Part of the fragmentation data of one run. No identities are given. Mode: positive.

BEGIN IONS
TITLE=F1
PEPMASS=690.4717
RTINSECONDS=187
184.0740 15
185.0807 1
345.2027 1
345.2188 2
346.2094 1
346.2205 2
367.2683 1
406.2330 1
629.4863 1
630.3457 2
630.4838 26
655.4271 1
690.4689 100
END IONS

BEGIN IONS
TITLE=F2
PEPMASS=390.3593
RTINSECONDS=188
83.0831 2
84.0829 1
100.1110 1
123.0796 1
242.1981 2
264.1438 2
307.1472 5
316.2331 7
329.2490 8
330.2448 23
348.9963 2
355.2849 19
373.3181 2
390.3552 100
END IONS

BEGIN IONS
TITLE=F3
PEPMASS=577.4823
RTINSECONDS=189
147.1163 2
155.1052 2
279.2325 3
293.2437 2
401.3541 2
405.3746 12
419.3857 4
435.3403 2
449.3661 4
463.3757 4
523.4477 4
541.4537 7
559.4701 52
577.4792 100
END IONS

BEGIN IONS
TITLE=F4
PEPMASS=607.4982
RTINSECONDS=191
59.0625 3
165.0924 9
184.0764 2
262.9772 2
323.2265 65
431.3920 24
465.2444 2
547.2472 12
572.4662 5
589.4299 2
589.4617 2
589.5034 4
590.4703 4
607.4942 100
END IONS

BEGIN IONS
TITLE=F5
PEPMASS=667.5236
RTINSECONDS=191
309.2104 17
323.2269 12
341.2332 1
353.2290 1
383.2484 4
607.5014 10
667.5184 100
END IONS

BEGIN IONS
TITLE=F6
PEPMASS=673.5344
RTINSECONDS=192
329.2428 100
367.2818 16
389.2617 5
613.5039 5
673.5341 80
END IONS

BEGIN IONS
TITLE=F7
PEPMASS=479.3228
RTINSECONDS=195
59.0627 19
88.0779 4
88.1133 100
89.1162 22
140.0720 2
415.3807 4
443.3753 10
461.3825 23
479.3260 68
END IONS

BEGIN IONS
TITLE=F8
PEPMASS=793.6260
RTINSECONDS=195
220.1672 5
221.1750 41
222.1835 3
249.1701 3
250.1783 34
266.1732 13
294.1704 3
362.3048 14
391.2839 4
408.3085 100
793.6255 84
END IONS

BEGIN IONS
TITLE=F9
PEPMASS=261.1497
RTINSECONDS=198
98.9767 100
99.9818 12
140.0010 26
141.0073 23
141.0413 19
158.9951 33
159.0377 8
159.9997 15
160.0404 30
201.0207 12
201.0603 24
219.1178 12
226.1478 15
244.1947 10
END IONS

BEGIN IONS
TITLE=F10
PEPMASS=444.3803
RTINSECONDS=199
59.0627 32
175.9213 4
185.1212 5
199.0733 3
299.1622 4
315.1986 12
381.3679 11
399.2430 5
399.2557 5
399.2965 12
409.3668 16
427.3001 3
427.3714 10
444.3796 100
END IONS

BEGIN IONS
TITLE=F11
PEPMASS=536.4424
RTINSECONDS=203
59.0626 3
100.1128 3
153.0529 2
281.0504 4
419.3519 25
437.3640 3
442.3777 3
459.3251 3
460.3788 30
476.3039 3
478.3888 49
518.4555 2
519.4400 7
536.4438 100
END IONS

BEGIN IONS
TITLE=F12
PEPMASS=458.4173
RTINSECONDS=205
59.0633 10
88.1137 100
281.0539 29
281.2489 7
285.1710 7
349.3055 7
395.3788 14
398.3009 26
409.3318 7
423.3847 20
441.1390 15
441.2716 9
441.3253 18
458.4195 96
END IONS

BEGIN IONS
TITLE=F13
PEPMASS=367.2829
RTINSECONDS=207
88.1132 9
127.0865 2
209.1139 3
223.1076 2
224.1132 3
238.1599 2
279.0953 8
280.0959 15
280.1717 4
280.2065 5
283.1933 2
309.1602 2
349.2203 2
367.2815 100
END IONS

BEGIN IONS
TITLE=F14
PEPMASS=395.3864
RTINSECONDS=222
57.0706 14
127.0864 13
267.2705 9
308.1629 33
308.1959 9
312.2055 21
337.2380 23
350.3408 27
353.2142 16
359.3692 15
377.3422 24
377.3749 27
378.3211 10
395.3861 100
END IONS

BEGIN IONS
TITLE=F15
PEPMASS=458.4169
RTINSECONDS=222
59.0645 3
88.1141 59
174.0492 4
184.0722 5
213.1833 19
289.1013 9
290.0969 8
398.2998 34
402.2215 7
402.2320 16
423.3452 7
423.3856 16
441.3327 15
458.4178 100
END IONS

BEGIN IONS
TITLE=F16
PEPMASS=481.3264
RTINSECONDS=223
88.1135 31
89.1159 11
167.0782 5
169.0284 13
220.1405 5
327.2898 100
421.2725 55
423.2254 6
423.3130 9
428.3535 22
446.3656 13
446.3755 38
463.3246 33
463.3846 9
END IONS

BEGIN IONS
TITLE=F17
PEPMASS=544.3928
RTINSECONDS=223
88.1148 15
154.0975 3
219.2113 3
227.0823 3
255.2330 3
413.2589 5
437.0944 3
444.3851 4
457.2783 3
484.1116 5
484.1316 8
509.3441 13
526.3355 3
544.3947 100
END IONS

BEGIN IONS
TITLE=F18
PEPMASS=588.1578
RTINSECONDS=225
135.0627 35
197.0752 3
326.9650 40
387.0082 3
388.9844 9
403.0350 15
415.0360 28
465.0455 18
477.0506 100
481.0791 25
493.0829 28
553.1263 8
571.1285 7
588.1559 66
END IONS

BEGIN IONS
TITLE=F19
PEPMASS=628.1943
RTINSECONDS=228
207.0322 8
223.0634 34
241.0738 5
266.9988 22
281.0510 23
297.0822 10
341.0174 22
355.0693 97
371.1007 100
429.0879 20
445.1194 35
593.1549 11
611.1646 8
628.1922 50
END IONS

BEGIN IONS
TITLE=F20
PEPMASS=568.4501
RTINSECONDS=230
74.0970 9
88.1133 16
177.1372 6
279.2318 7
487.4457 10
497.4272 5
507.9854 7
508.2001 10
515.4501 15
533.4516 34
533.4750 5
533.4935 5
551.4713 38
568.4495 100
END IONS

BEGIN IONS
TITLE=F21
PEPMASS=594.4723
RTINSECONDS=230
100.1129 14
199.1750 3
279.2330 47
281.2377 3
355.0731 3
435.3409 3
477.3857 11
477.4061 3
523.4578 3
541.4608 14
559.4700 56
577.1437 3
577.4828 32
594.4777 100
END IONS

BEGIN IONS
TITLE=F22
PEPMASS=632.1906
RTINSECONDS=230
225.0610 14
268.9967 12
356.0722 11
357.0679 48
358.0665 20
359.0633 31
371.1015 10
372.1007 13
373.0976 54
374.0987 22
375.0956 36
447.1163 10
449.1151 15
632.1927 100
END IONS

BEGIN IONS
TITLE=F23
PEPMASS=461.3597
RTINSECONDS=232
125.0583 7
153.0598 14
181.0877 6
247.1357 12
311.3021 6
335.2084 8
349.2746 6
401.0992 6
401.2747 13
401.3472 15
417.3315 52
419.3546 34
443.3521 18
461.3659 100
END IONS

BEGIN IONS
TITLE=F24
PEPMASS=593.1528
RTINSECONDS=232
100.1190 4
147.0588 5
221.0884 17
267.0010 20
281.0544 26
295.2508 3
355.0704 100
371.0973 11
400.9975 9
413.2728 2
575.4690 3
577.1122 10
577.1530 7
593.1517 19
END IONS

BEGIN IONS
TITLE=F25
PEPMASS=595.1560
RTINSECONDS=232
184.0750 14
222.0846 13
223.0769 16
279.2326 58
280.2347 15
281.0505 15
297.2367 21
355.0690 41
356.0726 72
357.0706 100
430.3689 15
560.4752 73
578.4766 15
578.5032 17
END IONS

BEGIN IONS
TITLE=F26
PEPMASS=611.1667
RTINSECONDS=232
207.0315 6
223.0630 22
266.9986 20
281.0502 11
297.0865 7
341.0166 18
355.0678 100
356.0756 5
371.1020 93
429.0813 22
445.1181 15
593.1382 4
593.1840 4
611.1752 25
END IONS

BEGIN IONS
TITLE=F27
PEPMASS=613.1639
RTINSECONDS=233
223.0592 28
266.9969 25
268.9982 57
355.0669 71
356.0717 64
357.0636 75
371.0974 30
372.1076 20
373.0981 100
445.1080 31
447.1158 20
488.0657 32
596.4938 38
613.1654 20
END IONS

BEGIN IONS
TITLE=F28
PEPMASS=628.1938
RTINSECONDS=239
207.0317 7
223.0637 23
241.0756 4
266.9989 18
281.0507 19
297.0826 9
341.0176 17
355.0698 88
371.1013 100
429.0883 17
445.1211 29
593.1611 8
611.1672 7
628.1934 84
END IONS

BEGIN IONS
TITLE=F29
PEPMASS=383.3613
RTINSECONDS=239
59.0628 100
83.0897 3
88.1130 9
95.0823 2
102.1284 3
215.1380 2
253.1945 3
265.2028 3
282.1688 3
296.2038 15
323.1915 3
325.2877 12
365.3120 5
383.3662 59
END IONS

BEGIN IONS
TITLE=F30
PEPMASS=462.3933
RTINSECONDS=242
151.0750 11
165.0887 5
166.0876 9
177.0930 3
178.0856 3
191.1050 4
203.1047 8
417.3696 3
427.3551 14
429.0958 6
444.3835 88
445.1201 9
445.3546 4
462.3924 100
END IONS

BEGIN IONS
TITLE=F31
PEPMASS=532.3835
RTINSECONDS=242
97.0974 17
129.0577 19
133.0885 15
177.1288 19
277.2181 19
307.2921 23
313.2751 66
325.3011 34
329.2024 17
333.3091 52
353.3130 39
473.3721 17
497.3795 100
515.3625 56
END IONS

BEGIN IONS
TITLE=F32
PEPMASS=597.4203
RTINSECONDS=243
245.2280 1
279.2353 1
317.1856 5
413.2716 2
477.3217 1
516.4780 2
526.4584 1
544.4788 5
544.5002 1
556.4270 1
562.4936 25
579.4059 1
580.5027 12
597.4205 100
END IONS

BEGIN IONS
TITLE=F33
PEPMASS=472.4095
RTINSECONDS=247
59.0635 23
88.1129 8
100.1155 5
102.1288 100
227.1982 14
409.4077 14
413.2648 54
413.2875 5
414.2713 53
423.3261 5
437.3828 5
437.4108 11
455.3693 14
472.4043 51
END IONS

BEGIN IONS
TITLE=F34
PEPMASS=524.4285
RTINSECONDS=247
153.0543 5
265.1824 3
279.1916 4
293.2127 5
307.2279 3
321.2454 4
335.2651 3
391.3238 3
419.3499 23
447.1174 4
461.3664 12
479.3713 100
507.4394 3
524.4263 29
END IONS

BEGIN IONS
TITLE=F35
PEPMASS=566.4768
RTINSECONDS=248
88.1135 34
147.1169 1
161.1324 1
175.1470 1
369.3509 33
419.3496 1
461.3626 1
479.3699 6
566.4756 100
END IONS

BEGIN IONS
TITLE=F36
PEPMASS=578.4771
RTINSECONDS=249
100.1132 3
279.2313 4
280.2378 3
293.2473 2
391.3173 2
419.3528 6
435.3477 3
449.3604 4
461.3643 5
479.3738 32
525.4683 10
543.4796 33
560.4772 2
561.4867 100
END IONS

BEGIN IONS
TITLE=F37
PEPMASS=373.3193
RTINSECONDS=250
59.0625 6
88.1121 12
113.0492 4
129.0525 6
130.0574 12
147.0626 6
271.1388 6
271.9358 12
290.1077 12
356.0995 14
356.1162 29
356.1520 10
356.3168 20
373.3137 100
END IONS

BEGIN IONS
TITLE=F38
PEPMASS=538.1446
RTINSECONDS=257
191.0001 2
207.0325 48
223.0639 100
281.0515 85
297.0826 10
299.0609 17
415.0369 2
503.1066 10
521.1178 42
538.1443 35
END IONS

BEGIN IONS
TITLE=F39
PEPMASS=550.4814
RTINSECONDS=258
88.1139 20
165.0912 4
317.1056 2
318.1095 3
377.1309 2
429.3692 3
463.3801 2
490.2622 12
497.4315 5
515.4388 6
515.4608 2
533.4337 4
533.4605 8
550.4814 100
END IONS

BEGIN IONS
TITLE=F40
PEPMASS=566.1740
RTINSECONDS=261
88.1133 19
133.0961 1
145.0990 2
284.2143 1
381.3438 3
415.0494 2
419.9404 1
421.3740 2
428.2995 2
449.3635 2
467.3762 1
479.3697 10
508.1630 2
566.1782 100
END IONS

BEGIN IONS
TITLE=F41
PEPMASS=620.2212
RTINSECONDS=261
100.1121 42
272.9260 5
508.9738 10
525.0126 10
525.2186 27
525.8790 6
537.2551 11
555.2702 23
560.0539 5
585.3086 16
587.0200 9
587.0468 12
603.4263 6
620.2278 100
END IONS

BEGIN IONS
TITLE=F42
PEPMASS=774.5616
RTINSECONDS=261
184.0735 14
185.0748 1
756.5546 45
774.5582 100
END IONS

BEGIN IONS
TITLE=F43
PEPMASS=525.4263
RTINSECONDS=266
59.0626 15
88.1137 5
347.7287 4
356.2501 8
356.7445 10
419.3425 4
430.3597 5
489.4341 3
490.3842 7
490.4026 6
507.3764 4
507.4270 4
508.3171 6
525.4229 100
END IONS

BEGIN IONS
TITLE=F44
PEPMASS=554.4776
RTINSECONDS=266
88.1126 36
223.0564 6
360.3214 10
371.0962 5
371.1171 4
421.3628 5
421.3811 4
477.3658 7
494.2727 20
494.2933 7
501.4532 8
519.4548 6
519.4783 5
554.4767 100
END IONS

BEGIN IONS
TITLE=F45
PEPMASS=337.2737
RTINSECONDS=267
59.0634 26
84.0856 23
121.1022 11
196.1033 29
201.0486 14
236.1336 39
238.1561 37
254.1513 100
277.1411 21
277.1587 13
279.0892 41
279.1843 9
295.1343 13
295.2164 20
END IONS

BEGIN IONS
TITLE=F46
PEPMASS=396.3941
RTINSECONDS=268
59.0631 100
338.3395 23
351.3459 4
379.3018 2
379.3473 2
396.3926 85
END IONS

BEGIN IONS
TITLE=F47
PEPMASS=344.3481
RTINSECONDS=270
88.1139 2
98.9845 5
152.0611 1
153.0722 2
174.9909 5
215.0316 3
228.0923 1
233.0384 2
251.0029 4
251.0462 2
327.0086 10
327.0804 47
327.2073 3
344.3511 100
END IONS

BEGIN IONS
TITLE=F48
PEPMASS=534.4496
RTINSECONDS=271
143.1558 8
144.1144 12
268.0035 8
268.9982 16
355.0738 10
356.0695 19
357.0656 100
397.0440 25
427.0830 15
435.3524 25
439.1237 22
517.1454 8
517.2266 15
534.4564 65
END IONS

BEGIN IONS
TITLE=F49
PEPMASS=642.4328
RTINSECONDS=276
105.0690 8
121.0633 4
129.0516 5
221.2212 4
239.2376 18
367.2892 5
385.2907 60
487.3325 16
487.3496 16
505.3523 80
601.4288 7
625.4075 62
625.4818 3
642.4384 100
END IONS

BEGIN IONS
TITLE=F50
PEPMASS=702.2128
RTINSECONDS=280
207.0319 8
223.0633 29
266.9988 20
281.0509 32
297.0822 20
315.0924 6
341.0175 46
355.0693 93
371.1007 100
429.0882 83
445.1194 73
519.1375 8
667.1755 27
702.2103 80
END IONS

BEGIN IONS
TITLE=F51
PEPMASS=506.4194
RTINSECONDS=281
88.0762 4
88.1131 58
116.1436 4
265.0596 8
321.1275 16
377.1874 57
407.3526 7
407.3754 3
418.3824 6
433.2492 37
446.3729 9
489.3120 100
506.4131 79
END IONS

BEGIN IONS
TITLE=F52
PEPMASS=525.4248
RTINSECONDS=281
59.0625 13
88.1130 8
208.0328 2
341.0183 4
342.0173 1
356.0525 4
371.3947 2
416.0728 3
437.4402 3
465.3103 5
465.3484 3
472.4312 2
508.4802 2
525.4173 100
END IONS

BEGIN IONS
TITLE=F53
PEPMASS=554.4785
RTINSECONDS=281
59.0675 7
88.1122 49
267.0014 4
371.1118 5
379.3616 15
381.3301 7
421.3594 14
501.4704 9
518.5067 6
519.4821 7
536.4888 4
537.1559 4
537.4722 9
554.4729 100
END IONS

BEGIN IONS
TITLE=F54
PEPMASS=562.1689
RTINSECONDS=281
310.9992 4
329.0196 8
389.0503 100
451.0735 3
467.1010 81
562.1738 44
END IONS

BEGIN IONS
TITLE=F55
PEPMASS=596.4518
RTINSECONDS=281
151.0768 19
175.0726 3
263.2390 5
397.3921 7
398.3808 7
399.3923 12
417.3741 73
519.4568 3
525.4583 7
543.3930 13
543.4750 6
561.4713 4
579.4940 17
596.4564 100
END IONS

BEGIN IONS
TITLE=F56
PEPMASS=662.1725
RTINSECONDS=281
135.0612 9
184.0734 100
185.0756 20
400.9871 47
462.9986 9
477.0499 28
489.0588 31
539.0774 12
551.0596 17
555.1000 21
567.1141 9
602.4489 6
627.1304 6
662.1680 26
END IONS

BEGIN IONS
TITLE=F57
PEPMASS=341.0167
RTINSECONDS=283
73.0481 9
88.1125 2
152.0598 3
165.0658 3
185.0926 1
197.0970 1
229.0427 6
247.0494 2
254.1802 1
281.0529 6
281.1809 1
324.1727 2
324.9890 24
341.0172 100
END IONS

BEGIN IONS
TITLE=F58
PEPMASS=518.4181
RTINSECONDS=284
55.0560 1
59.0633 2
83.0877 6
88.1155 4
100.1127 45
127.0861 1
147.1155 2
161.1357 2
184.0715 3
369.3538 29
430.3414 11
431.3454 4
459.2474 6
518.4238 100
END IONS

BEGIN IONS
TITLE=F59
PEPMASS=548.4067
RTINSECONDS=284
88.1156 1
155.0121 1
157.0917 1
317.1128 1
376.3945 15
377.1407 1
382.8607 1
394.4020 11
474.3608 2
490.2615 1
513.4196 3
530.4086 4
531.3161 1
548.4049 100
END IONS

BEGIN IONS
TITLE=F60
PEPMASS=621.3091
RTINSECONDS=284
223.0540 13
271.2112 5
279.1145 7
335.1777 7
413.2686 4
429.3781 6
433.1541 4
453.1282 8
509.1899 26
526.2248 9
538.2846 5
556.2798 5
565.2450 16
621.3069 100
END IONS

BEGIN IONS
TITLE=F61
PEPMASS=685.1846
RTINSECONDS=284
221.0827 9
223.0556 18
341.0137 56
355.0712 51
355.0894 23
371.1017 100
429.0879 96
445.1148 60
445.1405 10
490.0537 20
570.3935 7
644.2975 84
667.1707 47
667.1983 8
END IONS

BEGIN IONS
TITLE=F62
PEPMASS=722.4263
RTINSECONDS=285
102.1292 14
184.0712 13
185.0830 7
186.0818 3
485.3611 3
539.4642 19
549.0242 5
607.5063 7
611.0359 15
662.4456 16
663.4476 44
669.5847 4
705.4963 5
722.4268 100
END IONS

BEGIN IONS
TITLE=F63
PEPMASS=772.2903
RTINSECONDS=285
88.0788 3
88.1143 28
184.0730 12
341.0286 1
737.2057 1
737.2172 3
754.5232 1
772.2886 100
END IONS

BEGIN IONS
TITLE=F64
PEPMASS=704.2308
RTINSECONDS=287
341.0175 36
343.0143 40
355.0676 76
356.0690 49
357.0679 91
371.1004 73
372.0998 46
373.0970 100
429.0864 44
431.0849 78
445.1230 32
446.1207 32
447.1183 96
669.1780 56
END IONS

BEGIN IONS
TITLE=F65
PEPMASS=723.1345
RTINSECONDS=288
184.0767 40
460.9524 52
461.9468 50
523.9725 25
537.0104 69
539.4588 19
550.0162 29
550.0341 100
600.0446 20
611.0334 20
612.0244 69
628.0583 20
664.4521 28
706.1262 21
END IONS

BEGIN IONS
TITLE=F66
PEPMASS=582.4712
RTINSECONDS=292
59.0628 4
88.0826 5
88.1131 44
102.1273 4
503.3719 5
522.3041 4
522.4379 9
529.5009 6
546.5123 4
547.4706 5
547.4952 9
547.5224 4
565.4631 18
582.4738 100
END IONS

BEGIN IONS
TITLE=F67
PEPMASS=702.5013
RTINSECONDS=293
184.0731 21
207.0319 1
223.0632 2
266.9973 3
281.0533 4
297.0837 1
341.0181 6
355.0701 13
371.1014 10
429.0905 5
445.1194 6
667.1802 3
700.2674 1
702.5056 100
END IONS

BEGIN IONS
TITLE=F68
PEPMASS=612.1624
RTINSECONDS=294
207.0321 10
223.0639 20
265.0202 2
266.9984 13
281.0512 99
297.0828 40
299.0612 11
355.0706 97
371.1017 39
373.0812 5
433.3904 3
595.1346 21
612.1630 100
END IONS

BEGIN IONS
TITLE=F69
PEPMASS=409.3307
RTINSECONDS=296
71.0860 6
149.0224 100
150.0263 47
151.0768 7
165.0911 6
167.0324 12
168.0367 7
177.0895 6
279.1600 8
279.1930 7
280.1655 8
391.3140 8
392.2886 68
409.3327 59
END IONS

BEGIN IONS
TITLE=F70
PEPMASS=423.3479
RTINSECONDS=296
85.1031 5
151.0715 6
163.0682 6
165.0907 27
177.0926 15
205.1195 6
219.1423 7
307.2331 9
324.3224 8
340.1909 5
364.2307 10
373.3048 8
405.3424 9
423.3438 100
END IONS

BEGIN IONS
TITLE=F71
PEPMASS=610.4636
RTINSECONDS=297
165.0919 25
180.0853 3
355.0687 7
431.3875 100
547.4641 4
557.4813 3
593.4230 7
593.4488 5
593.4731 2
608.5000 2
610.4640 83
END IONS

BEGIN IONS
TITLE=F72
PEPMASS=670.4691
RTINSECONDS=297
105.0679 1
129.0519 3
239.2426 2
385.2932 11
505.3592 3
625.4078 14
625.4412 3
653.4078 3
670.4641 100
END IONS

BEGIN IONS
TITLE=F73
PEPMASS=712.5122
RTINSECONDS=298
88.1147 13
184.0744 7
250.1814 1
653.4241 3
712.5122 100
END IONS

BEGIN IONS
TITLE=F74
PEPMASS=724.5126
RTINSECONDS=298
100.1103 8
165.0919 4
184.0756 4
388.9769 4
390.2654 1
400.9818 6
445.3644 1
462.9974 4
539.0668 3
539.1101 2
541.4285 2
707.5167 2
707.5580 5
724.5193 100
END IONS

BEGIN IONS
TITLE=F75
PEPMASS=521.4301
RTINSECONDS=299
59.0630 18
88.1126 4
185.0817 1
265.2736 1
403.3396 1
416.3679 6
416.3931 1
434.3729 4
444.3842 3
461.3278 1
503.4152 1
503.4806 2
504.3267 1
521.4300 100
END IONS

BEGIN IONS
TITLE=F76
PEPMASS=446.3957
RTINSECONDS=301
139.0741 16
140.0788 6
165.0585 5
165.0907 100
193.0852 5
289.2899 6
290.2908 12
307.2985 6
308.3048 20
390.3073 6
400.3611 6
418.3726 12
428.3894 97
429.3744 54
END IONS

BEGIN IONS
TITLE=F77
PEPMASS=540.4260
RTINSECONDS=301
266.9983 4
281.0583 10
283.0420 9
333.3093 4
355.0717 24
357.0614 7
357.0732 19
363.3288 4
372.9748 4
431.0886 12
477.3747 5
505.3240 4
523.4267 7
540.4261 100
END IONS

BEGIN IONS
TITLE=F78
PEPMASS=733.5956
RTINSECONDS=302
184.0732 29
675.5422 100
733.5952 17
END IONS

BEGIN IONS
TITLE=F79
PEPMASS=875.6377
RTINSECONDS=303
184.0724 8
413.2658 100
485.3554 5
638.4459 4
697.5541 5
698.5460 5
757.5413 6
774.5131 9
775.4825 4
815.4534 13
816.5635 8
817.5686 48
817.6059 9
875.6315 78
END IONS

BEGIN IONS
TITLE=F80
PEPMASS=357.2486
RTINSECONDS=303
81.0709 3
88.1101 2
93.0736 1
100.1124 2
118.9256 3
162.9465 14
169.0970 1
184.0733 4
222.0220 9
236.2368 10
297.0011 3
348.2464 29
348.2735 2
357.2508 100
END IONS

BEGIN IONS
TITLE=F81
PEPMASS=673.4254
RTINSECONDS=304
184.0738 100
281.0568 27
416.0319 77
550.0069 13
615.1714 40
615.1873 27
END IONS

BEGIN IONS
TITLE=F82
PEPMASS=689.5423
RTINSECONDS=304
184.0674 2
184.0771 8
185.0784 2
498.4872 19
504.3022 3
514.4606 11
622.4781 26
638.4502 20
680.5511 2
681.5526 77
682.5589 10
689.5359 100
END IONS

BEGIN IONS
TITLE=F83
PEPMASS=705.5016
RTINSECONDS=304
184.0742 96
185.0750 5
208.0380 6
315.2682 5
514.4664 33
638.4338 19
638.4609 26
654.3804 13
654.4201 24
675.9777 20
697.5157 100
697.5494 6
698.5519 10
705.4990 95
END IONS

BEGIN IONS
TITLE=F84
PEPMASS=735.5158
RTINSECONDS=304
184.0736 22
185.0751 8
186.0783 3
617.1765 9
638.4512 4
654.4036 2
675.2361 4
675.9725 2
676.4755 3
676.5458 19
677.5469 100
697.5220 9
705.5065 6
735.5261 36
END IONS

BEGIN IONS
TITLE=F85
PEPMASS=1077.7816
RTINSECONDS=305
515.4642 2
638.4442 18
639.4564 6
697.5260 80
698.5282 42
699.5289 5
1046.8038 5
1056.9440 2
1077.7838 100
END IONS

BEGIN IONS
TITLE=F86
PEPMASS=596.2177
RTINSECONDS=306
147.0659 9
223.0642 5
267.0036 7
281.0518 90
297.0804 7
326.9648 11
341.0198 12
355.0736 21
371.1021 20
415.0382 24
429.0872 4
503.1105 45
519.1400 100
596.2238 87
END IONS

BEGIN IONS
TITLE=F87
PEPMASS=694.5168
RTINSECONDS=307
474.4648 5
492.4756 6
579.5359 96
654.4197 3
664.9792 4
694.5230 100
END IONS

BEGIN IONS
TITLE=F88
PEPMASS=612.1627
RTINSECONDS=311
207.0321 11
223.0641 22
265.0205 2
267.0000 5
281.0518 100
297.0833 58
299.0627 9
355.0710 69
371.1019 4
373.0820 7
595.1375 26
612.1650 55
END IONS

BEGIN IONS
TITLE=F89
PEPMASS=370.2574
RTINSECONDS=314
86.0987 1
88.1132 1
118.9210 5
136.9357 3
162.9477 25
184.0760 2
222.0198 7
252.1503 2
262.2530 16
265.0257 1
294.2107 2
353.3396 2
361.2519 28
370.2559 100
END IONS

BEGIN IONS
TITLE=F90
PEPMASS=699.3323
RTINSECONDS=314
100.1134 32
184.0717 94
516.4601 41
579.5259 17
579.5429 9
617.0988 84
638.1627 36
639.1481 100
639.1776 77
640.4510 90
664.4995 18
675.5509 70
697.5300 66
END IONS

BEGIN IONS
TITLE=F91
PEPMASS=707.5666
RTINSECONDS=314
184.0716 1
494.4772 1
500.4842 1
518.4928 1
524.5005 12
648.4916 24
705.2952 1
707.5633 100
END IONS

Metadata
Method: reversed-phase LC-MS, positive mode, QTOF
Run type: pooled QC
Project: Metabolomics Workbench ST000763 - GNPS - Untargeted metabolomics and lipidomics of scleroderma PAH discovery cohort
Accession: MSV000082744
